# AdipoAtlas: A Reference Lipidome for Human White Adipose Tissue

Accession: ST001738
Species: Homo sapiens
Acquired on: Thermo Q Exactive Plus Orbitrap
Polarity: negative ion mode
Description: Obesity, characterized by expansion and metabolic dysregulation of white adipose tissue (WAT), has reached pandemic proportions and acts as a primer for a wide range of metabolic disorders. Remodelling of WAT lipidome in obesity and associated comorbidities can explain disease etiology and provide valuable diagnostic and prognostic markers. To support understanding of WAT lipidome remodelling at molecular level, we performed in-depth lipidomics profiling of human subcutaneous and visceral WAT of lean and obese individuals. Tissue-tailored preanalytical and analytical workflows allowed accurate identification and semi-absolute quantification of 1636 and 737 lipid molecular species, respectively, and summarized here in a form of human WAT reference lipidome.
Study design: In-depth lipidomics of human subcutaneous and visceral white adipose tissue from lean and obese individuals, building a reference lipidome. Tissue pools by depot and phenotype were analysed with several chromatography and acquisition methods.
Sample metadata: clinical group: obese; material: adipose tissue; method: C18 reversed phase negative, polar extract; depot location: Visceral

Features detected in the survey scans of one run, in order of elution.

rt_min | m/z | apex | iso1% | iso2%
1.54 | 129.936 | 1.7e5 | - | -
1.54 | 174.926 | 6.5e4 | - | -
1.54 | 157.863 | 4.6e4 | - | -
1.55 | 125.899 | 4.8e4 | - | -
1.55 | 289.069 | 1.2e5 | - | -
1.55 | 118.927 | 6.5e4 | - | -
1.58 | 117.929 | 2.3e5 | - | -
1.58 | 144.923 | 2.2e5 | - | -
1.58 | 163.847 | 5.6e4 | - | -
1.58 | 246.886 | 4.3e4 | - | -
1.59 | 173.926 | 5.0e5 | - | -
1.59 | 114.934 | 9.9e4 | - | -
1.59 | 161.850 | 6.1e4 | - | -
1.59 | 298.202 | 5.9e4 | - | -
1.59 | 395.005 | 4.1e4 | - | -
1.60 | 297.107 | 3.8e5 | - | -
1.60 | 222.085 | 1.8e5 | - | -
1.60 | 152.978 | 6.0e4 | - | -
1.61 | 219.862 | 8.6e4 | - | -
1.61 | 211.134 | 8.0e4 | - | -
1.62 | 215.868 | 7.9e5 | - | -
1.62 | 179.981 | 1.1e5 | - | -
1.62 | 205.839 | 3.1e5 | - | -
1.62 | 197.902 | 2.7e5 | - | -
1.62 | 134.988 | 8.3e4 | - | -
1.62 | 119.907 | 6.2e4 | - | -
1.63 | 207.837 | 2.9e5 | - | -
1.63 | 146.923 | 1.1e5 | - | -
1.63 | 298.110 | 6.8e4 | - | -
1.63 | 290.197 | 6.1e4 | - | -
1.63 | 202.929 | 4.1e4 | - | -
1.64 | 189.871 | 7.9e4 | - | -
1.65 | 207.931 | 5.4e5 | - | -
1.65 | 256.955 | 1.6e5 | - | -
1.65 | 123.902 | 1.3e5 | - | -
1.65 | 180.982 | 5.3e4 | - | -
1.66 | 150.983 | 2.5e5 | - | -
1.66 | 127.870 | 2.5e5 | - | -
1.66 | 187.873 | 1.2e5 | - | -
1.66 | 307.856 | 8.3e4 | - | -
1.66 | 103.920 | 8.1e4 | - | -
1.66 | 339.074 | 6.7e4 | - | -
1.66 | 239.903 | 6.1e4 | - | -
1.66 | 199.076 | 5.6e4 | - | -
1.66 | 135.902 | 4.5e4 | - | -
1.67 | 207.102 | 9.1e4 | - | -
1.67 | 163.941 | 6.9e4 | - | -
1.67 | 176.962 | 6.1e4 | - | -
1.68 | 145.931 | 4.1e4 | - | -
1.68 | 231.931 | 1.9e5 | - | -
1.68 | 207.976 | 9.0e4 | - | -
1.69 | 235.926 | 7.6e5 | - | -
1.69 | 125.873 | 3.7e5 | - | -
1.69 | 227.894 | 2.1e5 | - | -
1.69 | 233.931 | 5.9e4 | - | -
1.69 | 179.936 | 4.1e4 | - | -
1.72 | 229.144 | 8.6e4 | - | -
1.72 | 219.845 | 5.4e4 | - | -
1.72 | 236.078 | 5.4e4 | - | -
1.72 | 122.894 | 5.3e4 | - | -
1.73 | 196.885 | 5.4e4 | - | -
1.74 | 225.897 | 6.2e5 | - | -
1.74 | 217.865 | 5.2e5 | - | -
1.74 | 295.091 | 4.7e4 | - | -
1.75 | 253.144 | 8.7e4 | - | -
1.75 | 193.087 | 5.8e4 | - | -
1.75 | 243.160 | 4.2e4 | - | -
1.75 | 173.118 | 3.5e5 | 12 | -
1.75 | 199.899 | 9.5e4 | - | -
1.77 | 164.071 | 4.4e4 | - | -
1.80 | 197.808 | 5.0e4 | - | -
1.81 | 288.936 | 6.1e4 | - | -
1.81 | 116.921 | 1.4e5 | - | -
1.81 | 261.107 | 7.3e4 | - | -
1.82 | 115.921 | 1.1e6 | - | -
1.82 | 165.894 | 4.3e4 | - | -
1.83 | 163.897 | 1.1e5 | - | -
1.83 | 209.834 | 1.0e5 | - | -
1.86 | 288.936 | 5.1e4 | - | -
1.89 | 134.895 | 1.2e5 | - | -
1.89 | 288.936 | 5.7e4 | - | -
1.90 | 184.916 | 4.9e4 | - | -
1.94 | 293.087 | 1.2e5 | - | -
1.96 | 201.149 | 4.8e4 | - | -
1.97 | 482.294 | 5.7e4 | - | -
1.97 | 288.936 | 5.2e4 | - | -
1.98 | 113.926 | 4.4e4 | - | -
1.99 | 516.294 | 1.2e5 | 26 | -
1.99 | 214.051 | 4.1e4 | - | -
2.02 | 236.105 | 3.3e5 | - | -
2.02 | 146.923 | 1.0e5 | - | -
2.02 | 288.936 | 5.5e4 | - | -
2.03 | 143.108 | 4.7e4 | - | -
2.04 | 293.165 | 4.2e4 | - | -
2.08 | 293.183 | 4.2e4 | - | -
2.09 | 193.123 | 4.3e4 | - | -
2.10 | 100.933 | 5.6e5 | - | -
2.10 | 430.154 | 4.9e4 | - | -
2.14 | 207.139 | 5.6e4 | - | -
2.15 | 211.134 | 7.5e4 | - | -
2.17 | 393.101 | 2.1e5 | 19 | -
2.17 | 220.146 | 1.8e5 | 14 | -
2.17 | 387.286 | 1.6e5 | 21 | -
2.17 | 329.152 | 1.4e5 | 27 | 34
2.17 | 310.174 | 1.1e5 | - | -
2.17 | 378.153 | 8.7e4 | 25 | -
2.17 | 272.036 | 7.8e4 | - | -
2.17 | 413.125 | 5.4e4 | - | -
2.17 | 267.160 | 4.7e4 | - | -
2.17 | 365.218 | 4.2e4 | - | -
2.18 | 361.163 | 1.1e6 | 19 | 2
2.18 | 236.105 | 9.9e5 | 13 | -
2.18 | 221.154 | 6.2e5 | 17 | -
2.18 | 409.145 | 5.7e5 | 21 | -
2.18 | 428.069 | 4.5e5 | 22 | 31
2.18 | 418.041 | 4.0e5 | 14 | 57
2.18 | 438.098 | 3.3e5 | 24 | -
2.18 | 381.150 | 2.1e5 | 22 | 15
2.18 | 423.134 | 1.8e5 | 19 | -
2.18 | 376.098 | 1.4e5 | 14 | -
2.18 | 351.134 | 1.4e5 | 21 | 35
2.18 | 461.088 | 1.2e5 | - | -
2.18 | 611.317 | 1.2e5 | 32 | -
2.18 | 491.121 | 1.2e5 | 23 | -
2.18 | 640.270 | 9.1e4 | 33 | -
2.18 | 422.104 | 8.4e4 | 20 | -
2.18 | 377.137 | 7.1e4 | - | -
2.18 | 609.341 | 6.7e4 | 39 | -
2.18 | 391.074 | 6.2e4 | - | -
2.18 | 383.072 | 5.6e4 | - | -
2.18 | 209.155 | 5.2e4 | - | -
2.18 | 506.085 | 5.1e4 | - | -
2.18 | 337.183 | 5.0e4 | - | -
2.18 | 559.108 | 4.7e4 | - | -
2.19 | 529.075 | 6.2e4 | - | -
2.19 | 433.093 | 4.6e4 | - | -
2.20 | 587.359 | 1.0e5 | - | -
2.20 | 497.138 | 7.7e4 | - | -
2.21 | 309.171 | 5.5e5 | - | -
2.21 | 429.150 | 2.9e5 | - | -
2.21 | 220.146 | 1.9e5 | - | -
2.21 | 293.185 | 1.2e5 | - | -
2.21 | 401.103 | 5.4e4 | - | -
2.23 | 187.134 | 1.9e5 | 12 | -
2.30 | 307.116 | 8.0e4 | 21 | -
2.32 | 195.139 | 2.6e5 | 12 | -
2.32 | 395.244 | 2.3e5 | 24 | -
2.34 | 146.923 | 1.1e5 | - | -
2.38 | 304.909 | 5.7e4 | - | -
2.40 | 132.868 | 1.1e6 | - | -
2.40 | 192.929 | 1.5e5 | - | -
2.43 | 288.937 | 6.7e4 | - | -
2.43 | 548.091 | 6.6e4 | - | -
2.43 | 558.119 | 6.5e4 | 28 | -
2.43 | 538.062 | 4.5e4 | - | -
2.44 | 260.916 | 4.6e4 | - | -
2.46 | 227.129 | 8.5e4 | - | -
2.46 | 207.918 | 6.0e4 | - | -
2.47 | 146.938 | 9.7e5 | - | -
2.47 | 456.861 | 9.7e4 | - | -
2.51 | 320.886 | 2.4e5 | 6 | -
2.51 | 194.082 | 2.1e5 | 12 | -
2.52 | 239.949 | 1.5e5 | - | -
2.52 | 215.165 | 4.9e4 | - | -
2.53 | 190.928 | 1.1e6 | - | -
2.53 | 157.863 | 4.6e4 | - | -
2.57 | 443.831 | 4.7e4 | - | -
2.58 | 207.837 | 2.7e5 | - | -
2.58 | 163.847 | 4.5e4 | - | -
2.58 | 232.764 | 1.6e5 | - | -
2.59 | 161.850 | 5.3e4 | - | -
2.60 | 249.149 | 4.3e4 | - | -
2.62 | 209.834 | 8.1e4 | - | -
2.63 | 194.924 | 5.8e4 | - | -
2.63 | 241.946 | 5.4e4 | - | -
2.64 | 310.857 | 5.7e4 | - | -
2.65 | 388.874 | 1.2e5 | - | -
2.65 | 288.936 | 6.5e4 | - | -
2.68 | 249.978 | 2.9e5 | - | -
2.68 | 229.920 | 6.1e4 | - | -
2.70 | 187.861 | 4.7e4 | - | -
2.73 | 313.238 | 5.5e4 | 27 | -
2.74 | 267.196 | 1.8e5 | 20 | -
2.74 | 293.087 | 1.0e5 | - | -
2.74 | 172.868 | 1.0e5 | - | -
2.74 | 197.890 | 4.6e4 | - | -
2.76 | 311.223 | 1.7e5 | 20 | -
2.76 | 311.186 | 7.2e4 | - | -
2.77 | 148.939 | 4.7e4 | - | -
2.78 | 327.994 | 6.2e4 | - | -
2.79 | 286.051 | 1.6e5 | 13 | -
2.82 | 112.985 | 1.1e6 | - | -
2.83 | 325.202 | 9.6e4 | 22 | -
2.85 | 128.878 | 9.2e4 | - | -
2.87 | 157.123 | 6.5e4 | - | -
2.89 | 333.135 | 4.1e5 | 17 | -
2.89 | 297.153 | 3.8e5 | 18 | -
2.89 | 230.766 | 1.4e5 | - | -
2.89 | 350.125 | 1.0e5 | 13 | -
2.89 | 323.106 | 6.1e4 | - | -
2.89 | 411.078 | 5.3e4 | - | -
2.90 | 401.122 | 8.5e4 | - | -
2.90 | 395.105 | 4.8e4 | - | -
2.90 | 469.110 | 4.2e4 | - | -
2.93 | 316.874 | 6.3e4 | - | -
2.93 | 288.936 | 5.8e4 | - | -
2.95 | 160.842 | 1.7e5 | - | -
2.96 | 437.254 | 2.6e5 | 27 | -
2.98 | 162.839 | 1.5e5 | - | -
2.98 | 234.761 | 1.1e5 | - | -
2.98 | 164.836 | 5.6e4 | - | -
3.02 | 371.901 | 6.4e4 | - | -
3.02 | 288.936 | 7.0e4 | - | -
3.05 | 171.139 | 1.4e5 | - | -
3.05 | 293.139 | 7.3e4 | - | -
3.13 | 239.165 | 4.3e4 | - | -
3.15 | 309.207 | 4.9e4 | 23 | -
3.17 | 328.904 | 8.7e4 | - | -
3.17 | 288.936 | 6.8e4 | - | -
3.17 | 660.168 | 5.4e4 | 42 | -
3.20 | 239.067 | 1.8e5 | 10 | -
3.20 | 277.181 | 1.2e5 | 20 | -
3.20 | 322.166 | 7.5e4 | 31 | -
3.21 | 524.849 | 6.4e4 | - | -
3.28 | 462.879 | 6.7e4 | - | -
3.29 | 478.062 | 8.7e4 | - | -
3.30 | 269.212 | 5.7e4 | - | -
3.32 | 498.119 | 4.5e4 | - | -
3.33 | 488.090 | 8.6e4 | - | -
3.33 | 480.059 | 6.5e4 | - | -
3.34 | 396.891 | 8.2e4 | - | -
3.35 | 293.212 | 8.8e4 | 21 | -
3.36 | 134.865 | 6.8e5 | - | -
3.39 | 501.099 | 5.5e4 | - | -
3.41 | 322.887 | 5.4e4 | - | -
3.41 | 176.979 | 4.1e4 | - | -
3.44 | 288.936 | 8.9e4 | - | -
3.48 | 277.144 | 9.3e4 | - | -
3.53 | 295.228 | 2.1e5 | - | -
3.53 | 247.170 | 5.8e4 | - | -
3.54 | 206.973 | 1.0e6 | - | -
3.55 | 394.296 | 5.2e4 | - | -
3.58 | 312.172 | 2.4e5 | - | -
3.58 | 303.154 | 1.4e5 | 20 | -
3.60 | 379.156 | 1.4e5 | - | -
3.60 | 447.143 | 5.1e4 | - | -
3.60 | 243.196 | 4.5e4 | - | -
3.61 | 300.067 | 9.1e4 | - | -
3.61 | 313.164 | 5.4e4 | - | -
3.64 | 393.249 | 7.1e4 | 22 | -
3.65 | 167.837 | 7.5e4 | - | -
3.66 | 479.265 | 5.0e4 | - | -
3.66 | 309.174 | 8.7e5 | - | -
3.66 | 415.318 | 5.6e4 | 22 | -
3.68 | 377.161 | 9.6e4 | 19 | -
3.70 | 310.177 | 1.2e5 | - | -
3.70 | 169.833 | 6.4e4 | - | -
3.70 | 291.160 | 4.5e4 | - | -
3.73 | 315.254 | 1.9e5 | 21 | -
3.74 | 325.202 | 4.2e5 | 22 | -
3.76 | 299.919 | 4.5e4 | - | -
3.79 | 294.953 | 1.0e5 | - | -
3.80 | 317.212 | 6.9e4 | 24 | -
3.83 | 481.364 | 4.1e4 | - | -
3.87 | 288.936 | 8.1e4 | 19 | -
3.88 | 356.924 | 4.2e4 | - | -
3.95 | 206.972 | 9.5e5 | - | -
3.95 | 294.953 | 1.2e5 | - | -
3.97 | 288.936 | 8.8e4 | - | -
4.03 | 288.936 | 7.9e4 | - | -
4.06 | 363.215 | 6.4e4 | - | -
4.08 | 294.953 | 1.2e5 | - | -
4.08 | 243.196 | 4.7e4 | - | -
4.09 | 295.228 | 7.1e5 | 19 | 2
4.11 | 353.200 | 5.5e5 | 16 | 6
4.11 | 421.188 | 6.1e4 | 29 | -
4.18 | 293.212 | 7.9e4 | 24 | -
4.21 | 512.299 | 1.3e5 | 25 | -
4.22 | 319.228 | 3.3e5 | - | -
4.22 | 277.181 | 4.5e4 | - | -
4.24 | 271.228 | 1.5e5 | 21 | -
4.26 | 288.936 | 8.7e4 | - | -
4.26 | 320.231 | 6.8e4 | - | -
4.27 | 387.156 | 6.0e4 | 26 | -
4.30 | 326.082 | 4.8e4 | - | -
4.33 | 489.214 | 6.0e4 | - | -
4.34 | 206.972 | 8.4e5 | - | -
4.34 | 421.226 | 5.3e5 | 20 | 5
4.34 | 397.226 | 3.0e5 | 22 | -
4.34 | 294.953 | 1.2e5 | - | -
4.38 | 206.973 | 8.9e5 | - | -
4.38 | 288.936 | 9.1e4 | - | -
4.38 | 170.833 | 6.6e4 | - | -
4.43 | 288.936 | 8.8e4 | - | -
4.43 | 343.228 | 6.4e4 | 30 | -
4.43 | 393.172 | 1.7e5 | 21 | -
4.43 | 461.159 | 5.6e4 | - | -
4.43 | 356.924 | 4.2e4 | - | -
4.49 | 206.973 | 8.5e5 | - | -
4.49 | 441.253 | 1.4e5 | 23 | -
4.49 | 148.950 | 5.1e4 | - | -
4.49 | 250.145 | 7.7e5 | 14 | -
4.51 | 168.836 | 4.3e4 | - | -
4.55 | 172.958 | 4.5e4 | - | -
4.57 | 297.243 | 4.4e5 | 20 | -
4.57 | 485.279 | 7.5e4 | 22 | -
4.57 | 429.154 | 4.4e4 | - | -
4.58 | 361.167 | 1.6e5 | - | -
4.61 | 293.179 | 1.0e6 | 14 | 6
4.61 | 288.936 | 9.1e4 | - | -
4.61 | 507.273 | 8.5e4 | - | -
4.62 | 455.203 | 4.7e4 | 27 | -
4.64 | 387.215 | 1.3e5 | - | -
4.64 | 435.197 | 4.2e4 | - | -
4.66 | 538.315 | 5.3e5 | 27 | -
4.66 | 294.953 | 1.3e5 | - | -
4.66 | 450.262 | 8.9e4 | - | -
4.66 | 606.303 | 5.9e4 | 33 | -
4.67 | 356.924 | 4.2e4 | - | -
4.69 | 206.973 | 8.3e5 | - | -
4.77 | 206.973 | 8.2e5 | - | -
4.77 | 288.936 | 9.8e4 | - | -
4.81 | 358.210 | 8.7e4 | - | -
4.84 | 357.207 | 3.2e5 | - | -
4.85 | 206.973 | 9.1e5 | - | -
4.87 | 288.936 | 9.2e4 | - | -
4.87 | 612.331 | 6.2e4 | - | -
4.87 | 476.278 | 5.2e4 | - | -
4.89 | 289.181 | 4.8e4 | - | -
4.93 | 372.901 | 1.2e5 | - | -
4.93 | 433.169 | 7.8e4 | - | -
4.94 | 288.936 | 8.8e4 | - | -
4.97 | 115.921 | 9.6e5 | - | -
4.97 | 249.149 | 1.4e5 | 19 | -
4.97 | 414.244 | 9.5e4 | 27 | -
4.97 | 136.872 | 4.9e4 | - | -
4.97 | 227.967 | 4.8e4 | - | -
4.97 | 134.875 | 4.5e4 | - | -
4.98 | 146.966 | 1.1e5 | - | -
4.98 | 321.243 | 8.4e4 | 21 | -
4.98 | 443.197 | 7.4e4 | 23 | -
4.98 | 386.249 | 6.0e4 | - | -
4.99 | 288.936 | 8.9e4 | 19 | -
4.99 | 423.140 | 4.8e4 | - | -
5.00 | 257.212 | 4.2e4 | - | -
5.01 | 206.972 | 7.8e5 | - | -
5.05 | 104.954 | 9.7e4 | - | -
5.06 | 588.331 | 4.1e5 | 27 | 5
5.06 | 288.936 | 9.2e4 | - | -
5.06 | 197.963 | 4.7e4 | - | -
5.06 | 656.318 | 4.6e4 | 34 | -
5.07 | 356.924 | 4.3e4 | - | -
5.09 | 345.228 | 4.2e4 | - | -
5.10 | 206.973 | 8.2e5 | - | -
5.10 | 500.278 | 2.6e5 | 33 | -
5.11 | 385.140 | 6.9e4 | 21 | -
5.12 | 257.176 | 5.3e4 | - | -
5.13 | 319.228 | 5.0e4 | - | -
5.17 | 206.973 | 8.3e5 | - | -
5.18 | 566.337 | 8.2e4 | - | -
5.21 | 526.315 | 2.1e5 | - | -
5.21 | 632.318 | 1.7e5 | - | -
5.21 | 295.228 | 9.5e4 | 22 | -
5.22 | 134.865 | 6.9e5 | - | -
5.23 | 700.305 | 7.5e4 | 31 | -
5.24 | 476.278 | 2.2e5 | 26 | -
5.24 | 527.318 | 6.1e4 | - | -
5.24 | 633.321 | 5.3e4 | - | -
5.25 | 265.164 | 6.0e4 | - | -
5.26 | 217.865 | 1.1e5 | - | -
5.26 | 347.171 | 5.9e4 | - | -
5.28 | 125.873 | 7.5e4 | - | -
5.30 | 264.160 | 3.9e5 | - | -
5.30 | 294.953 | 1.5e5 | - | -
5.30 | 207.837 | 7.0e4 | - | -
5.31 | 339.200 | 1.0e6 | 19 | 2
5.31 | 407.187 | 1.2e5 | 20 | -
5.31 | 415.225 | 6.5e4 | 24 | -
5.31 | 475.175 | 4.3e4 | - | -
5.36 | 288.936 | 9.8e4 | - | -
5.36 | 248.900 | 9.0e4 | - | -
5.39 | 167.837 | 7.0e4 | - | -
5.39 | 205.839 | 6.6e4 | - | -
5.39 | 169.833 | 5.7e4 | - | -
5.39 | 384.875 | 5.5e4 | - | -
5.44 | 356.924 | 4.4e4 | - | -
5.48 | 146.961 | 1.8e5 | - | -
5.48 | 271.228 | 1.5e5 | - | -
5.49 | 288.936 | 8.0e4 | - | -
5.51 | 166.924 | 8.2e4 | - | -
5.51 | 333.150 | 7.2e4 | - | -
5.51 | 159.939 | 6.3e4 | - | -
5.52 | 337.205 | 5.0e5 | 18 | -
5.52 | 361.145 | 4.3e4 | - | -
5.53 | 158.975 | 1.0e6 | - | -
5.53 | 310.931 | 5.4e5 | 7 | -
5.53 | 328.098 | 2.2e5 | 11 | -
5.53 | 288.936 | 7.9e4 | 19 | -
5.53 | 316.887 | 7.0e4 | - | -
5.53 | 405.193 | 5.9e4 | - | -
